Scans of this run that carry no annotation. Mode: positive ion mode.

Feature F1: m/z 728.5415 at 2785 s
mz,intensity
685.4359,999
184.0742,956
686.4379,579
146.9823,164
687.4402,113
669.4461,71
545.4546,69
523.4742,67
361.2728,61
362.2793,49

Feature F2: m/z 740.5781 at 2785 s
mz,intensity
184.0739,999
681.4847,801
381.2973,717
146.9818,298
682.4932,298
382.3027,205
729.5220,181
535.5131,177
683.4929,173
545.4550,169
226.9535,145
446.8863,145
728.5265,129
684.4879,125
381.2218,117
558.4947,109
737.5256,109
120.9725,105
383.3090,105
186.0808,97
365.1247,93
385.1902,93

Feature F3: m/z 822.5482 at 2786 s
mz,intensity
754.5363,999
755.5396,721
184.0725,516
685.4430,317
695.4639,292
756.5367,245
686.4333,188
696.4655,177
430.9077,141
146.9833,137
226.9527,108
498.2947,97
295.9479,94
153.1534,87
729.5258,87
818.6157,87
362.9299,83
697.7018,83
757.5631,83
156.1102,79
195.1048,79
757.5184,79

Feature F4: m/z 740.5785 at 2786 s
mz,intensity
184.0740,999
681.4843,690
381.2955,574
146.9816,565
226.9573,367
682.4849,244
535.5115,223
382.3046,211
185.0715,131
545.4486,128
557.5019,119
669.4390,116
536.5187,98
670.4492,98
728.5281,95
601.5141,92
383.3213,89
558.4959,89
738.5264,86
158.9751,82
147.9818,73
260.2332,73

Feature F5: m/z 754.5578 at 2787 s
mz,intensity
146.9819,999
571.4703,692
695.4626,543
184.0732,317
696.4659,277
685.4370,275
549.4887,239
572.4699,183
697.4710,133
550.4850,76
686.4412,68
363.2823,60
573.4858,57
362.2769,52
478.3250,51
364.2608,49
361.2704,48
147.9854,47
752.5583,44

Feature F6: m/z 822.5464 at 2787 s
mz,intensity
754.5360,999
755.5409,726
184.0748,586
146.9826,354
685.4368,321
695.4614,258
226.9523,203
756.5414,199
686.4374,192
430.9178,133
696.4656,122
697.4713,122
571.4709,107
142.0448,103
161.1052,100
757.5595,100
757.5167,96
139.0656,85
158.1513,85
158.9659,85
185.0734,85
636.8553,85

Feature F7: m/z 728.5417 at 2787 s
mz,intensity
184.0738,999
685.4371,911
686.4390,516
146.9819,173
687.4443,147
669.4442,109
545.4543,67

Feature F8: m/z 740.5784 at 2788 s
mz,intensity
184.0737,999
381.2970,736
681.4806,730
146.9823,418
682.4952,225
535.5106,216
226.9498,213
683.4933,143
558.4951,117
728.5192,108
557.5033,96
732.5494,96
382.3004,91
187.1156,88
123.1162,73
545.4626,70
158.9613,67
402.2421,67
549.4832,67
176.0709,64
184.0417,64
228.9512,64

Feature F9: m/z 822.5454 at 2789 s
mz,intensity
754.5395,999
184.0742,549
755.5345,485
146.9805,302
695.4631,296
685.4319,225
696.4678,193
686.4376,173
571.4780,106
160.0771,84
820.5845,84
362.9474,80
430.9149,77
157.0821,71
418.9757,71
572.5210,71
756.5468,71
810.5851,67
157.1402,64
158.0999,64
162.1135,64
197.9810,64

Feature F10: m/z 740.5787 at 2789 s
mz,intensity
184.0730,999
681.4809,579
146.9825,505
381.2971,497
682.4843,458
226.9518,355
382.2996,316
535.5091,293
728.5195,165
430.9185,130
294.9431,95
738.5694,92
265.9662,89
695.4571,83
729.5334,83
669.4365,74
696.4642,74
164.0091,68
268.9906,68
281.0437,68
524.4604,68
313.2182,65

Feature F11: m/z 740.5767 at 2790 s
mz,intensity
184.0735,999
146.9813,483
681.4808,414
381.2927,408
682.4824,276
535.5082,159
536.5084,147
164.0065,138
728.5104,138
226.9477,129
362.9280,123
683.4786,120
149.0502,81
430.9253,81
571.4813,81
575.3737,81
147.9953,78
557.5048,75
255.1649,72
145.9980,66
185.0775,66
336.9210,66

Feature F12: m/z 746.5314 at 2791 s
mz,intensity
184.0726,999
164.0083,567
361.2726,201
703.4664,201
605.5550,198
387.2852,185
120.9677,164
185.0760,122
605.4847,120
146.9784,113
308.2958,88
704.4628,86
602.5259,73
606.5548,69
161.1284,68
109.1014,66
184.1143,66
146.0005,64
203.1792,64
364.2639,59
583.5016,59
400.2186,58

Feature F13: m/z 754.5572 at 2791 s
mz,intensity
146.9814,999
695.4611,624
571.4676,568
184.0727,299
572.4696,291
685.4345,234
696.4636,217
549.4875,150
686.4366,120
697.4703,94
550.4890,64
362.2710,58
573.4668,56
361.2726,55
500.3248,52
551.5022,46
226.9526,42
439.2214,42
164.0070,41

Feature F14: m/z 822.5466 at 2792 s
mz,intensity
754.5380,999
755.5394,539
184.0732,379
146.9838,310
695.4542,225
226.9512,196
685.4599,160
686.4368,160
696.4745,153
571.4739,124
685.4254,111
756.5434,104
757.5344,98
757.5836,95
795.5121,88
157.0853,85
549.4805,82
687.4435,82
685.3629,78
58.9856,72
669.4260,72
688.4215,72

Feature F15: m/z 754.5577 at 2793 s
mz,intensity
146.9821,999
571.4686,552
695.4624,539
696.4652,310
685.4368,285
184.0740,243
549.4868,164
686.4359,151
572.4731,135
697.4698,102
361.2736,75
550.4905,65
573.4736,59
362.2782,54
390.2765,50
478.3255,50
498.2970,46
441.2431,41
500.3221,41
687.4390,41

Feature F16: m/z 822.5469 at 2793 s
mz,intensity
754.5362,999
755.5387,554
184.0744,334
685.4363,334
756.5449,207
695.4631,198
146.9825,192
157.0825,189
571.4659,167
757.5693,158
686.4391,142
226.9489,124
549.4863,105
820.5366,102
157.1442,99
158.1587,99
696.4622,87
474.9384,80
661.8351,74
186.0836,68
362.9096,68
523.4707,68

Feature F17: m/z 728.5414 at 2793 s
mz,intensity
685.4350,999
184.0734,737
686.4407,486
687.4437,180
146.9820,142
669.4465,62
545.4525,56
670.4549,40

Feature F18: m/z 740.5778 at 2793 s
mz,intensity
184.0742,999
681.4871,653
146.9812,405
682.4944,270
281.0452,190
381.3011,181
294.9261,173
535.5056,156
265.9625,143
737.5729,143
683.4747,135
226.9528,122
695.4786,118
185.0707,114
732.5454,114
728.5179,110
56.0755,105
145.9981,105
571.4638,105
674.6113,105
362.9175,101
537.5380,101

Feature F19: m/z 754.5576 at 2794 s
mz,intensity
146.9820,999
695.4631,662
571.4697,483
685.4358,409
686.4409,279
184.0739,272
696.4678,252
572.4723,208
549.4862,166
697.4681,99
361.2724,96
550.4895,88
573.4795,79
387.2895,55
362.2741,48
687.4432,48
476.3214,47
389.2989,45
226.9507,42

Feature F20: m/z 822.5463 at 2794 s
mz,intensity
754.5336,999
755.5385,419
685.4344,337
184.0731,300
756.5425,261
571.4654,221
695.4619,202
696.4546,173
157.0832,158
226.9565,129
686.4443,120
146.9836,104
430.9203,98
572.4754,98
258.8527,82
181.0225,79
822.5355,79
158.0779,72
164.0092,72
677.5576,72
153.0451,69
687.4635,69

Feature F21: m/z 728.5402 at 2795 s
mz,intensity
685.4352,999
184.0737,835
686.4393,621
687.4432,219
146.9818,150
669.4459,73
545.4568,64
546.4515,48
185.0766,40

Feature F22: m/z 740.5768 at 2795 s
mz,intensity
184.0733,999
681.4809,554
146.9819,344
682.4794,193
535.5085,170
381.2984,130
683.4896,118
164.0046,113
226.9505,113
728.5162,104
557.4860,98
603.5416,95
697.4670,90
729.5118,87
265.9667,84
545.4535,78
695.4684,78
430.9235,75
536.5059,72
154.0108,69
670.5789,69
672.4645,69

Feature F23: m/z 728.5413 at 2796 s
mz,intensity
685.4357,999
184.0732,886
686.4388,685
687.4397,160
146.9815,99
669.4450,86
226.9507,65
545.4522,62
670.4471,50
361.2712,50
269.2220,47

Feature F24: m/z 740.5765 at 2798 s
mz,intensity
184.0737,999
681.4805,555
146.9825,370
682.4835,288
226.9495,285
535.5092,168
265.9613,157
557.4970,145
381.3057,102
430.9161,97
185.0764,94
186.0802,88
685.4332,85
669.4285,80
158.9660,77
226.1559,74
536.5247,71
557.5451,71
560.5253,65
312.9579,63
399.0066,63
409.1453,63

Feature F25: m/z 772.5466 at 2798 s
mz,intensity
184.0729,999
164.0091,827
226.9517,810
430.9164,519
146.9817,344
362.9280,304
108.0795,271
120.9637,261
729.4852,258
730.4976,192
770.5070,179
228.9623,169
184.0967,162
498.8912,149
109.0821,142
770.5733,142
387.2878,139
695.4583,132
769.4922,132
158.9654,129
162.9522,119
768.4936,119

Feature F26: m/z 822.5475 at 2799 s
mz,intensity
754.5360,999
755.5424,501
685.4332,458
184.0731,418
756.5504,269
157.0798,229
146.9808,216
695.4566,139
687.4440,136
430.9118,133
226.9533,90
696.4689,90
757.5519,84
571.4548,80
686.4535,74
158.1585,68
156.1423,65
157.1337,65
465.2092,65
160.1122,62
233.1726,62
237.2186,62

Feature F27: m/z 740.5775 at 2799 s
mz,intensity
184.0728,999
681.4828,678
146.9816,606
158.9646,301
557.4848,193
535.5112,190
226.9490,177
120.9659,144
601.5218,131
571.4674,121
185.0758,118
381.2959,98
728.5184,92
162.9534,88
174.9302,85
218.9253,85
325.0622,82
362.9179,82
265.9658,79
682.4878,79
123.1227,75
125.0014,75

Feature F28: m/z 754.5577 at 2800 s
mz,intensity
146.9820,999
695.4608,750
571.4698,375
696.4651,348
685.4337,335
184.0729,312
572.4719,192
686.4390,183
549.4892,180
687.4407,90
697.4750,78
362.2789,71
439.2214,71
550.4930,63
388.2993,59
239.2347,49
361.2712,49
498.2955,47
551.4948,47
164.0082,45
226.9512,45
387.2887,44

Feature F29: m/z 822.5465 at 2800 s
mz,intensity
754.5371,999
184.0736,570
755.5425,352
695.4605,257
685.4363,224
756.5510,175
686.4478,162
571.4589,150
146.9825,123
780.5270,110
226.9458,101
242.9234,98
157.0807,89
158.9604,80
687.4316,80
174.9381,70
393.2214,70
717.5219,70
184.1061,67
422.8912,67
566.8831,67
752.2877,67

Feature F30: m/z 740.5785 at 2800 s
mz,intensity
184.0733,999
681.4789,456
146.9822,422
682.4929,215
535.5056,162
124.9982,137
164.0095,115
185.0780,115
557.5027,109
546.4652,87
696.4621,84
265.9613,81
601.5284,78
639.4760,76
695.4591,73
279.2645,70
454.7797,70
174.9415,67
197.9767,64
226.9505,64
227.9576,62
242.9358,62

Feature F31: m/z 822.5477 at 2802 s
mz,intensity
754.5356,999
184.0739,703
685.4364,419
695.4635,310
686.4377,307
755.5340,273
756.5443,247
571.4767,228
226.9545,172
158.9639,168
185.0742,138
757.5457,131
820.5812,131
146.9823,127
755.6349,112
820.5129,112
242.9164,105
160.0671,101
597.4957,101
514.3046,94
158.1512,86
181.0680,86

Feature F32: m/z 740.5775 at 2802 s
mz,intensity
184.0732,999
681.4799,681
146.9813,421
682.4821,324
535.5085,197
226.9498,185
536.5070,173
558.4915,127
557.4875,121
164.0067,118
299.0591,106
362.9134,100
430.0890,82
135.1154,79
314.2219,79
684.3956,76
124.9984,73
695.4660,73
237.2158,70
113.1313,67
162.9525,67
184.0416,67

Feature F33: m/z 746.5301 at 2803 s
mz,intensity
184.0735,999
164.0079,322
605.5507,271
361.2744,246
387.2911,149
606.5557,126
390.2784,99
703.4729,85
704.4697,85
226.9504,80
146.9818,77
120.9682,72
162.9538,67
362.2797,65
706.4678,62
265.2452,60
362.9261,60
364.2596,60
173.1340,59
270.9717,54
386.2355,54
583.5109,54

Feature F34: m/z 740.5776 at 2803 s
mz,intensity
184.0738,999
681.4815,409
146.9803,330
682.4837,208
162.9545,181
226.9514,162
557.4933,119
685.4330,119
571.4769,115
362.9267,109
535.5084,92
430.9225,89
315.2273,86
166.0020,82
146.9438,79
619.4411,79
536.5139,76
164.9943,73
684.5001,73
729.5426,73
183.9392,69
227.9596,69

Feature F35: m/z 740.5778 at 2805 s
mz,intensity
184.0736,999
146.9819,422
681.4803,317
682.4883,216
535.5046,196
164.0089,140
669.4316,101
545.4591,93
683.4914,91
86.0988,88
226.9498,83
670.6100,79
549.4981,71
695.4664,71
362.9326,66
283.0471,56
401.9429,56
401.9748,56
185.0726,54
239.2287,54
537.4960,52
559.4623,52

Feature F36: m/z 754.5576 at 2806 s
mz,intensity
146.9818,999
695.4610,806
571.4702,687
685.4340,586
686.4338,299
696.4642,245
184.0731,206
572.4711,182
549.4880,107
697.4729,92
550.4862,77
687.4464,77
361.2753,68
389.3087,49
362.2759,47

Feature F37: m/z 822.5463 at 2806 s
mz,intensity
754.5350,999
184.0736,819
685.4370,791
755.5374,603
157.0824,282
695.4620,282
686.4355,262
756.5340,223
362.9297,184
696.4503,184
146.9831,168
226.9453,157
571.4764,153
158.9696,141
185.0769,141
430.9102,106
762.5629,106
129.9905,102
763.5514,102
162.1411,98
156.0826,94
349.2502,94

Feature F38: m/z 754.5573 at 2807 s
mz,intensity
146.9818,999
571.4671,550
695.4625,482
685.4324,442
184.0738,314
696.4630,261
549.4843,173
686.4376,169
572.4753,168
697.4768,119
361.2703,119
573.4904,102
550.4908,71
388.2898,64
164.0072,61
687.4388,51
551.4908,49
390.2948,46
362.2744,45
387.2888,41

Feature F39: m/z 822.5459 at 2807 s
mz,intensity
754.5367,999
755.5380,611
184.0752,479
685.4379,371
695.4634,298
686.4365,250
146.9828,194
157.0798,187
757.5535,149
185.0768,146
687.4410,125
819.6112,114
549.4880,104
756.5492,94
242.9249,90
50.9404,87
571.4695,87
759.5247,83
162.1340,80
430.9090,80
755.6414,80
820.5198,80

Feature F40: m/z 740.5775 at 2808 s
mz,intensity
184.0728,999
681.4809,383
146.9825,367
362.9312,255
226.9520,239
682.4840,229
535.5112,184
158.9636,126
557.4926,110
696.4705,100
601.5297,97
536.5069,87
571.4723,87
695.4871,87
367.3196,81
465.2349,81
279.2864,77
183.9874,74
546.5024,74
164.0128,71
167.0536,71
185.0781,71

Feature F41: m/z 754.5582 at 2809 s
mz,intensity
146.9818,999
695.4623,691
685.4336,664
571.4695,651
184.0737,511
696.4658,360
549.4869,323
686.4385,292
687.4396,145
572.4695,119
550.4892,106
226.9535,98
164.9907,89
361.2734,79
697.4689,79
387.2857,71
158.9678,65
362.2794,62
441.2412,60
439.2257,59
498.3012,58
269.2288,52

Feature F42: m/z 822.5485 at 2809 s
mz,intensity
754.5319,999
685.4296,877
184.0729,850
755.5377,535
686.4481,389
695.4592,248
157.0769,161
696.4708,161
226.9568,153
146.9825,145
164.1297,142
757.5651,138
156.1393,134
430.9100,122
756.5617,122
161.1143,118
362.9323,118
158.9648,114
182.8622,102
155.1553,94
803.9180,90
721.4584,87

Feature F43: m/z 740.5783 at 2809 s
mz,intensity
184.0741,999
146.9805,556
681.4772,437
226.9507,288
682.4913,232
535.5099,179
729.5280,122
557.4838,112
185.0790,109
602.5363,103
601.5165,99
545.4625,96
536.5122,89
389.8663,79
696.4611,79
184.1333,76
281.2772,73
295.1003,73
311.2371,73
362.9173,73
597.4910,73
265.9642,69

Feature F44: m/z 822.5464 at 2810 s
mz,intensity
754.5377,999
184.0726,736
755.5491,513
685.4359,500
756.5573,230
695.4724,208
687.4402,182
686.4409,172
226.9494,143
146.9813,117
549.4861,114
572.4867,110
696.4677,107
159.0878,94
571.4709,88
156.1343,84
757.5688,78
499.4052,75
667.9772,75
155.0564,71
159.1154,71
227.9477,71

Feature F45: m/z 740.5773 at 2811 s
mz,intensity
184.0734,999
681.4854,521
535.5109,200
185.0762,167
226.9523,167
146.9822,157
164.0100,123
682.4917,118
536.5290,108
683.4881,87
362.9198,85
158.9659,77
473.1164,77
558.4970,77
169.1909,72
275.2680,64
430.9132,64
509.5056,64
557.4823,59
545.4836,56
109.0974,54
120.9681,54

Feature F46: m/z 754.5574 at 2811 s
mz,intensity
146.9818,999
685.4382,780
695.4635,697
571.4698,564
696.4631,383
184.0738,329
572.4734,265
549.4896,218
686.4387,212
697.4679,122
361.2743,101
147.9883,81
362.2760,81
687.4357,81
226.9513,73
388.2921,72
389.3058,69
698.4738,62
550.5048,60
570.5311,55
688.4471,49
164.0107,44

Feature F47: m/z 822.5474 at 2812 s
mz,intensity
754.5344,999
184.0726,783
685.4399,502
686.4421,268
755.5403,268
146.9807,231
756.5514,166
695.4620,117
696.4621,111
226.9508,108
157.0795,102
156.1356,83
687.4397,83
164.1500,80
820.5065,80
158.9622,77
169.8664,71
323.0333,71
128.9613,68
489.2469,68
549.5030,68
556.2034,68

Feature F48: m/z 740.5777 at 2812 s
mz,intensity
184.0729,999
681.4822,274
146.9815,272
535.5085,187
682.4941,184
226.9501,144
536.5176,104
362.9325,92
120.9660,80
294.9374,80
685.4048,80
557.4835,68
605.5360,68
265.9634,57
728.5189,57
732.5381,57
110.1005,52
728.5885,52
185.0733,50
186.0808,50
255.0666,50
277.2139,50

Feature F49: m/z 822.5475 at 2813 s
mz,intensity
754.5341,999
685.4294,642
755.5342,524
184.0725,517
686.4396,308
696.4698,239
146.9821,205
226.9511,198
695.4552,186
756.5386,175
157.0849,167
571.4695,140
158.9635,133
687.4445,133
822.5556,129
697.4649,122
164.1117,114
630.8133,110
753.4009,99
763.5446,95
156.1101,91
215.1385,91

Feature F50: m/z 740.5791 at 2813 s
mz,intensity
184.0729,999
681.4814,500
146.9810,390
682.4780,303
164.0055,197
226.9509,144
362.9264,131
535.5132,122
728.5247,112
536.5023,106
695.4632,100
536.5381,91
285.2621,87
683.4799,84
221.0870,81
227.9503,78
685.4414,75
371.1592,72
557.4806,72
664.4201,72
265.9664,69
294.9396,69

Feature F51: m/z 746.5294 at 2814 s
mz,intensity
184.0728,999
164.0079,430
605.5492,275
703.4527,199
361.2714,166
226.9502,128
185.0771,124
606.5571,124
145.9971,111
704.4742,100
387.2875,91
120.9652,85
463.2204,81
607.5405,81
279.2686,80
390.2768,75
269.2270,66
583.5018,66
606.4977,65
146.9807,63
705.4664,61
481.2325,58

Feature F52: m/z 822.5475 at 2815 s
mz,intensity
754.5407,999
184.0733,741
685.4376,599
755.5435,403
686.4393,277
146.9823,219
498.3078,173
695.4661,150
756.5433,150
687.4363,146
226.9533,119
572.4647,115
430.9074,111
160.1091,108
696.4618,108
550.4907,100
157.0790,96
159.1077,96
549.4721,92
810.6169,92
640.6384,88
161.1091,85

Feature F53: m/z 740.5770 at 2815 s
mz,intensity
184.0735,999
681.4802,372
146.9815,287
226.9504,240
535.5079,237
682.4807,196
362.9295,155
557.5029,152
158.9648,146
164.0102,108
683.4979,108
265.9593,91
508.4061,73
669.4445,73
545.4476,70
558.5071,70
601.5164,70
406.3072,67
510.6679,67
430.9139,64
536.5118,64
185.0747,62

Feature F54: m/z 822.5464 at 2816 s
mz,intensity
754.5355,999
184.0744,964
685.4355,586
755.5389,432
695.4598,352
756.5399,230
226.9508,195
160.1165,165
687.4539,165
146.9839,161
686.4318,145
158.9606,142
572.4738,115
188.1041,111
362.9301,107
696.4431,103
164.0355,96
164.1348,92
242.9268,92
757.5612,92
147.9886,88
200.1129,88

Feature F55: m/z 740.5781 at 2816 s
mz,intensity
184.0730,999
681.4847,414
682.4855,267
146.9804,177
535.4986,155
226.9488,122
430.9036,112
557.4852,84
265.9589,79
545.1979,71
523.4663,60
164.0058,57
225.2541,57
242.9362,57
286.0184,57
695.4802,57
302.0602,54
328.0050,54
446.1639,54
471.2412,54
737.4272,54
151.1475,52

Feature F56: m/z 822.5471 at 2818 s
mz,intensity
184.0744,999
754.5353,995
685.4326,610
686.4353,291
695.4576,276
755.5446,233
157.0793,198
687.4451,194
158.9669,179
146.9819,175
571.4645,140
430.9092,124
226.9470,120
820.5212,120
362.9278,117
696.4661,105
120.9683,93
162.1280,93
697.4448,93
265.1084,89
637.5280,89
164.0101,82

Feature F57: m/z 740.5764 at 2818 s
mz,intensity
184.0732,999
681.4843,404
535.5042,224
146.9806,189
682.4861,151
557.4961,145
226.9558,139
164.0062,122
536.5030,93
362.9326,84
429.2033,75
571.4759,73
110.0673,70
294.9445,70
121.1017,67
125.0029,67
227.9566,67
465.2187,67
218.9199,64
280.2679,64
607.4119,64
669.4535,64

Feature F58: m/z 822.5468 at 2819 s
mz,intensity
754.5374,999
184.0734,595
685.4338,495
686.4377,380
755.5369,320
695.4715,136
226.9556,133
756.5479,124
696.4754,112
687.4437,109
571.5038,103
688.4412,100
157.0799,91
759.5204,91
697.4660,78
163.1226,69
750.6266,69
810.5948,69
164.1195,66
556.8698,66
571.4664,66
617.2756,66

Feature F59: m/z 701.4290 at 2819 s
mz,intensity
226.9526,999
184.0731,605
362.9256,369
158.9636,152
294.9423,143
430.9234,86
669.4781,66
185.0799,63
142.9110,61
104.0975,54
517.4143,54
337.2680,52
338.1606,52
146.9803,50
311.2512,50
328.1707,48
338.2849,48
242.9269,45
573.8636,45
164.9126,43
295.9445,43
309.9827,43

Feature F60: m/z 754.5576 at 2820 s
mz,intensity
146.9816,999
571.4692,691
685.4346,676
695.4641,637
686.4386,413
696.4672,387
572.4717,335
184.0732,334
549.4861,154
550.4941,113
697.4643,97
361.2785,86
687.4392,85
135.1166,80
362.2787,64
573.4724,62
390.2816,60
388.2858,59
147.9843,58
164.9909,58
478.3248,55
498.3217,54

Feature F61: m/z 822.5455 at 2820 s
mz,intensity
754.5333,999
184.0722,599
685.4364,529
755.5410,452
686.4381,237
695.4601,206
687.4493,203
146.9803,154
756.5571,141
430.9078,132
696.4908,129
226.9540,105
157.0804,92
185.0729,83
417.9229,77
707.4882,71
553.2615,68
572.4641,68
159.9642,65
474.9431,65
158.1514,61
412.9307,61

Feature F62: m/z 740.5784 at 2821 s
mz,intensity
184.0731,999
681.4818,366
146.9809,263
682.4821,156
557.4830,140
164.9933,121
185.0755,119
362.9282,114
226.9532,105
695.4787,98
464.3602,91
683.4931,77
164.0071,63
147.9899,61
254.1850,58
209.1851,56
558.4664,54
670.4627,54
545.4908,51
556.4995,51
566.8038,51
682.3693,51

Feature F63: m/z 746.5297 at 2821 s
mz,intensity
184.0732,999
164.0091,298
605.5458,223
387.2906,155
361.2737,140
703.4695,137
606.5593,110
185.0783,105
226.9509,75
146.9825,66
203.1804,66
120.9670,63
571.4540,59
605.4847,59
201.1662,57
165.0097,51
704.4633,47
308.2944,40

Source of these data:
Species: Homo sapiens
Mass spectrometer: maXis
Study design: Sputum samples from people with cystic fibrosis are compared with samples from non-CF (healthy) individuals by LC-MS/MS on a maXis instrument. The design supports a comparison of disease groups.
Run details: method: maXis instrument, HPLC; clinical group: cystic fibrosis; material: sputum
Title: CF sputum HPLC CF v non-CF maxis
